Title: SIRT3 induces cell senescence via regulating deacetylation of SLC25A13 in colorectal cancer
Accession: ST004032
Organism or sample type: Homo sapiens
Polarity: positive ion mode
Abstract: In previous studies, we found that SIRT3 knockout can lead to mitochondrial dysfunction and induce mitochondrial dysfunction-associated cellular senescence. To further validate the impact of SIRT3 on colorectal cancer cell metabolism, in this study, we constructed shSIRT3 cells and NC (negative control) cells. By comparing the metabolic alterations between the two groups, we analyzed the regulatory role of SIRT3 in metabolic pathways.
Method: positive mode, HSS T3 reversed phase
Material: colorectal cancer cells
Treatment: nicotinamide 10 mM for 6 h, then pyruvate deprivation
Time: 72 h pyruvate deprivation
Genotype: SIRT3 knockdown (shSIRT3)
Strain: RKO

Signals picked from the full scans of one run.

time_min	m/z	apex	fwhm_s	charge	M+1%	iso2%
1.28	432.6915	1.4e6	3	-	-	-
1.28	328.7546	1.2e6	3	-	-	-
1.28	448.6656	1.1e6	3	-	-	-
1.28	323.8878	1.1e6	3	-	-	-
1.28	260.8136	9.8e5	3	-	-	-
1.28	446.6682	9.7e5	3	-	-	-
1.28	434.6887	9.6e5	3	-	-	-
1.28	201.9634	5.1e5	7	-	-	-
1.28	333.9164	5.1e5	4	-	-	-
1.28	252.9448	4.6e5	4	-	-	-
1.29	104.1106	5.3e6	3	-	-	-
1.29	238.0439	5.3e6	5	-	-	-
1.29	180.0025	5.1e6	3	-	-	-
1.29	178.0079	4.8e6	4	-	-	-
1.29	156.0260	4.3e6	4	-	-	-
1.29	76.0397	4.2e6	4	-	-	-
1.29	133.0603	3.4e6	3	-	-	-
1.29	221.9870	3.4e6	3	-	-	-
1.29	310.9974	2.7e6	3	-	-	-
1.29	145.9845	2.4e6	3	-	-	-
1.29	263.1224	2.2e6	3	-	-	-
1.29	104.1419	2.0e6	4	-	-	-
1.29	104.1115	2.0e6	5	-	-	-
1.29	293.0827	1.5e6	4	-	-	-
1.29	187.0296	1.5e6	3	-	-	-
1.29	194.1015	1.4e6	3	-	-	-
1.29	326.0124	8.9e5	4	-	-	-
1.31	127.0386	4.4e6	3	-	-	-
1.31	145.0489	4.3e6	2	-	-	-
1.31	104.1032	4.2e6	4	-	-	-
1.31	132.0650	4.1e6	3	-	-	-
1.31	271.9634	3.6e6	6	-	-	-
1.31	216.0621	3.4e6	4	-	-	-
1.31	333.0625	3.3e6	2	-	-	-
1.31	283.9868	3.1e6	3	-	-	-
1.31	126.0216	2.8e6	6	-	-	-
1.31	158.0208	2.2e6	3	-	-	-
1.31	104.1410	1.8e6	5	-	-	-
1.31	104.1021	1.7e6	3	-	-	-
1.31	297.9661	1.3e6	3	-	-	-
1.31	289.0157	1.3e6	3	-	-	-
1.31	287.9372	1.2e6	6	-	-	-
1.31	329.9217	9.9e5	5	-	-	-
1.31	261.0098	9.3e5	4	-	-	-
1.31	274.0672	9.0e5	4	-	-	-
1.31	86.0967	7.1e5	4	-	-	-
1.31	251.9787	6.6e5	6	-	-	-
1.32	502.9976	4.8e6	3	-	-	-
1.32	327.9554	4.5e6	3	-	-	-
1.32	481.0161	3.7e6	3	-	-	-
1.32	377.0312	3.2e6	3	-	-	-
1.32	524.9796	2.5e6	3	-	-	-
1.32	229.9792	1.8e6	5	-	-	-
1.32	600.9739	1.7e6	3	-	-	-
1.32	644.9370	1.6e6	3	-	-	-
1.32	622.9552	1.6e6	3	-	-	-
1.32	230.0625	1.6e6	4	-	-	-
1.32	205.0674	1.5e6	3	-	-	-
1.32	190.0701	1.4e6	3	-	-	-
1.32	149.0570	1.4e6	3	-	-	-
1.32	263.0725	1.3e6	4	-	-	-
1.32	208.0806	1.1e6	4	-	-	-
1.32	131.0335	1.0e6	5	-	-	-
1.32	273.9605	1.0e6	6	-	-	-
1.32	383.1138	1.0e6	3	-	-	-
1.32	518.9714	9.4e5	3	-	-	-
1.32	304.0306	6.7e5	3	-	-	-
1.32	209.9955	5.5e5	3	-	-	-
1.34	431.9399	4.6e6	4	-	-	-
1.34	317.0939	2.7e6	3	-	-	-
1.34	437.0525	2.4e6	3	-	-	-
1.34	269.0383	2.3e6	6	-	-	-
1.34	323.0098	2.2e6	6	-	-	-
1.34	249.9818	2.2e6	6	-	-	-
1.34	305.9737	2.1e6	3	-	-	-
1.34	387.9760	1.8e6	4	-	-	-
1.34	551.8980	1.5e6	4	-	-	-
1.34	124.0389	1.5e6	5	-	-	-
1.34	96.8413	1.4e6	4	-	-	-
1.34	529.9163	1.4e6	3	-	-	-
1.34	447.9136	1.2e6	4	-	-	-
1.34	291.0200	1.2e6	5	-	-	-
1.34	372.0858	1.2e6	3	-	-	-
1.34	469.8956	1.0e6	4	-	-	-
1.34	108.0113	5.8e5	7	-	-	-
1.35	382.8637	3.4e6	5	-	-	-
1.35	221.1849	3.3e6	3	-	-	-
1.35	86.0603	3.3e6	73	-	-	-
1.35	212.0421	2.6e6	6	-	-	-
1.35	87.0443	2.6e6	7	-	-	-
1.35	233.0620	2.5e6	5	-	-	-
1.35	247.0566	2.1e6	5	-	-	-
1.35	219.0465	2.0e6	4	-	-	-
1.35	153.0751	1.5e6	4	-	-	-
1.35	116.9945	1.4e6	5	-	-	-
1.35	398.8376	1.4e6	5	-	-	-
1.35	261.0357	1.2e6	5	-	-	-
1.35	391.9217	1.2e6	6	-	-	-
1.35	191.0308	1.2e6	3	-	-	-
1.35	573.8798	1.1e6	4	-	-	-
